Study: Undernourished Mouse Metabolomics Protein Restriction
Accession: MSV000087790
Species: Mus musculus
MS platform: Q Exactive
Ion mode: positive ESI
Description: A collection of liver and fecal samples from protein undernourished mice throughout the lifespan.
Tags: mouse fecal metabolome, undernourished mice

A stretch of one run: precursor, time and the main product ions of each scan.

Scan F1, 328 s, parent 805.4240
[343.1679 999]
[180.1034 777]
[591.3220 303]
[303.1727 278]
[164.0721 206]
[344.1753 148]
[124.0768 111]
[136.0770 98]
[272.1307 89]
[468.2531 86]
[805.4233 69]
[593.3381 67]
[284.1296 64]
[409.2149 59]
[285.1625 57]
[225.1403 53]
[138.0926 53]
[211.1248 47]
[283.1462 41]
[668.3411 40]
[699.3822 38]
[120.0814 34]
[271.1463 31]
[466.2368 26]
[258.1138 25]
[166.0875 23]
[162.0925 21]

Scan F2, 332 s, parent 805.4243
[343.1678 999]
[180.1034 741]
[591.3221 360]
[303.1728 300]
[164.0720 193]
[344.1750 137]
[272.1302 104]
[136.0770 99]
[124.0768 98]
[468.2536 94]
[593.3376 89]
[409.2154 83]
[284.1296 63]
[805.4252 60]
[211.1250 55]
[285.1620 50]
[225.1402 48]
[138.0924 45]
[668.3383 36]
[283.1461 35]
[699.3780 34]
[466.2371 30]
[166.0878 27]
[269.1303 24]
[574.2983 21]
[120.0818 21]

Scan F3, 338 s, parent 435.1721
[435.1712 999]
[67.0548 132]
[107.0867 124]
[81.0705 120]
[95.0865 110]
[97.0659 109]
[79.0550 80]
[69.0705 78]
[211.1347 74]
[119.0862 64]
[99.0448 61]
[95.0502 56]
[291.1039 54]
[236.0237 54]
[91.0551 54]
[71.0862 52]
[309.1245 52]
[236.2192 51]
[109.1023 51]
[111.0811 51]
[188.1670 49]
[69.0061 40]
[107.0503 40]
[56.9944 37]

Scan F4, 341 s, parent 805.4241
[180.1033 999]
[343.1677 770]
[303.1726 347]
[344.1750 224]
[164.0719 204]
[272.1298 192]
[591.3224 168]
[124.0767 153]
[468.2519 124]
[593.3396 114]
[136.0768 111]
[138.0926 98]
[285.1617 84]
[668.3381 68]
[699.3769 60]
[805.4168 56]
[225.1401 52]
[120.0817 49]
[271.1468 47]
[284.1313 44]
[283.1456 40]
[409.2168 38]
[166.0873 37]
[574.2933 34]
[211.1247 34]
[270.1382 32]
[107.0502 30]
[466.2360 29]

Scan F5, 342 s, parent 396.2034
[272.1282 999]
[396.2021 600]
[271.1221 582]
[226.1244 337]
[273.1334 329]
[212.1084 243]
[227.1280 221]
[124.0767 219]
[120.0818 140]
[213.1121 138]
[198.0930 117]
[199.0964 69]
[254.1189 52]
[107.0500 47]
[125.0798 45]
[255.1229 44]
[211.1003 34]
[81.0705 33]
[270.1142 30]
[121.0902 29]
[226.1037 27]
[79.0545 27]
[67.0547 26]
[257.1050 26]
[96.0815 23]
[236.1098 22]

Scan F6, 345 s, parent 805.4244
[180.1034 999]
[343.1678 698]
[303.1729 427]
[344.1754 223]
[272.1302 183]
[591.3226 178]
[468.2535 144]
[164.0720 143]
[124.0769 128]
[593.3366 86]
[136.0769 77]
[699.3810 73]
[285.1625 70]
[138.0926 60]
[668.3386 56]
[284.1295 52]
[805.4222 51]
[225.1399 49]
[211.1248 38]
[271.1468 38]
[120.0818 33]
[409.2141 31]
[258.1132 29]
[283.1461 28]
[166.0879 28]
[466.2396 28]
[330.1605 25]
[574.2980 24]

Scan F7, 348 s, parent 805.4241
[180.1034 999]
[343.1677 763]
[303.1728 451]
[344.1756 219]
[591.3224 173]
[164.0721 152]
[272.1298 142]
[124.0767 130]
[468.2523 126]
[593.3381 119]
[136.0770 89]
[285.1619 82]
[138.0928 78]
[668.3381 72]
[805.4185 65]
[699.3771 62]
[284.1303 57]
[225.1403 52]
[166.0867 51]
[283.1470 44]
[409.2139 40]
[466.2394 38]
[437.2087 36]
[211.1261 33]
[212.1312 28]
[120.0817 28]
[271.1470 27]
[162.0935 22]

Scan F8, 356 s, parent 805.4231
[180.1034 999]
[343.1677 527]
[344.1754 346]
[303.1728 310]
[468.2528 204]
[272.1299 185]
[285.1619 171]
[124.0768 134]
[164.0721 127]
[699.3817 95]
[805.4189 85]
[138.0926 83]
[593.3371 78]
[136.0770 78]
[225.1400 71]
[271.1469 57]
[591.3264 52]
[668.3396 48]
[211.1248 44]
[120.0818 39]
[574.2971 38]
[283.1464 36]
[270.1391 33]
[284.1304 30]
[107.0501 26]
[121.0897 24]
[409.2148 21]
[166.0882 21]

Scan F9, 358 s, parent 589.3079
[589.3060 999]
[346.1939 822]
[464.2216 714]
[465.2307 439]
[333.1859 437]
[348.2100 355]
[343.1678 254]
[406.2171 210]
[318.1630 175]
[299.1414 133]
[332.1808 93]
[405.2085 92]
[392.2017 89]
[421.2404 87]
[211.1255 76]
[301.1571 75]
[466.2351 71]
[55.0551 62]
[164.0727 58]
[108.0812 53]
[136.0771 49]
[477.1666 46]
[93.0707 45]
[316.7656 45]
[109.0658 43]
[67.0550 42]
[193.1077 40]
[70.0412 40]

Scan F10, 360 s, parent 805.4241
[180.1035 999]
[343.1678 542]
[344.1756 382]
[303.1728 371]
[468.2526 197]
[272.1302 170]
[285.1622 152]
[164.0719 134]
[124.0768 133]
[699.3810 107]
[805.4243 95]
[138.0926 88]
[593.3386 85]
[136.0770 65]
[591.3209 57]
[271.1466 52]
[225.1409 50]
[668.3411 50]
[574.2953 47]
[258.1142 40]
[211.1246 38]
[166.0873 34]
[284.1309 34]
[283.1458 28]
[107.0501 27]
[437.2102 23]
[120.0819 22]
[409.2155 20]

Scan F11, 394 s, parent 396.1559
[107.0501 999]
[195.0668 442]
[302.1114 422]
[108.0535 360]
[153.0559 209]
[196.0708 209]
[177.0562 205]
[301.1090 181]
[290.1121 161]
[289.1098 121]
[178.0591 120]
[378.2685 109]
[183.0672 88]
[154.0593 81]
[81.0706 77]
[207.0669 75]
[79.0550 63]
[91.0549 63]
[57.0707 62]
[105.0711 58]
[93.0707 56]
[149.0612 54]
[145.1034 52]
[99.0446 52]
[165.0558 50]
[313.1868 46]
[107.0864 45]
[379.2040 42]

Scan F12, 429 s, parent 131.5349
[86.0971 999]
[88.0050 713]
[97.0103 298]
[115.9650 118]
[69.0704 49]
[116.9727 36]
[78.9996 35]

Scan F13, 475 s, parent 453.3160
[453.3184 999]
[115.0364 110]
[95.0852 102]
[81.0696 98]
[119.0850 72]
[67.0541 68]
[403.7242 60]
[93.0700 59]
[109.1009 58]
[435.6537 53]
[55.0544 51]
[187.8555 48]
[180.2047 47]
[118.8978 45]
[59.0539 39]

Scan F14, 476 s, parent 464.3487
[151.0752 999]
[446.3433 193]
[191.1064 185]
[150.0673 178]
[428.3271 173]
[292.2997 135]
[123.0803 95]
[149.0957 90]
[152.0831 85]
[388.2976 83]
[95.0853 80]
[310.3101 80]
[122.0721 56]
[81.0697 50]
[55.0544 49]
[67.0543 47]
[165.0908 42]
[84.0806 42]
[69.0698 36]
[177.0910 33]
[416.3253 33]
[135.0804 32]
[107.0491 32]
[83.0854 31]
[205.1224 24]
[121.1013 23]
[93.0698 23]
[164.0829 23]

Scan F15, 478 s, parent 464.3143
[464.3106 999]
[292.2994 880]
[310.3099 715]
[446.3009 501]
[84.0806 230]
[95.0854 228]
[67.0543 220]
[81.0697 209]
[151.0752 202]
[55.0545 178]
[69.0698 167]
[98.9841 162]
[149.0965 159]
[83.0855 130]
[58.0652 113]
[56.0496 100]
[155.0099 98]
[390.2740 89]
[70.0649 84]
[93.0697 81]
[173.0202 74]
[109.1008 67]
[79.0540 64]
[57.0700 60]
[82.0648 55]
[165.0907 44]
[164.0823 40]
[74.0600 38]

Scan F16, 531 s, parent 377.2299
[57.0703 999]
[156.1387 759]
[100.0761 140]
[86.0596 24]

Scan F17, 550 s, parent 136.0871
[91.0542 999]
[136.0866 228]

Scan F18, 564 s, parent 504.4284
[59.0606 999]
[428.3645 655]
[165.0910 532]
[164.0835 202]
[297.3105 77]
[109.1018 75]
[183.9017 67]
[50.9032 44]

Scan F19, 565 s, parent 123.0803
[123.0804 999]
[82.0526 242]

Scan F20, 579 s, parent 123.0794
[82.0526 999]
[123.0805 992]
[83.0604 121]
[95.0603 75]
[54.0341 73]
[81.0447 59]
[96.0681 52]
[97.0761 41]
[104.0942 33]
[100.0581 29]
[55.0545 27]

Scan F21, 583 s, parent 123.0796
[123.0804 999]
[82.0525 178]
[119.9784 34]
[54.9355 24]

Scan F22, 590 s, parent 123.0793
[82.0526 999]
[123.0803 183]
[83.0604 55]
[81.0447 30]
[96.0682 23]

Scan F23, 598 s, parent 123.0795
[123.0804 999]
[82.0525 555]
[83.0602 79]
[75.9460 37]
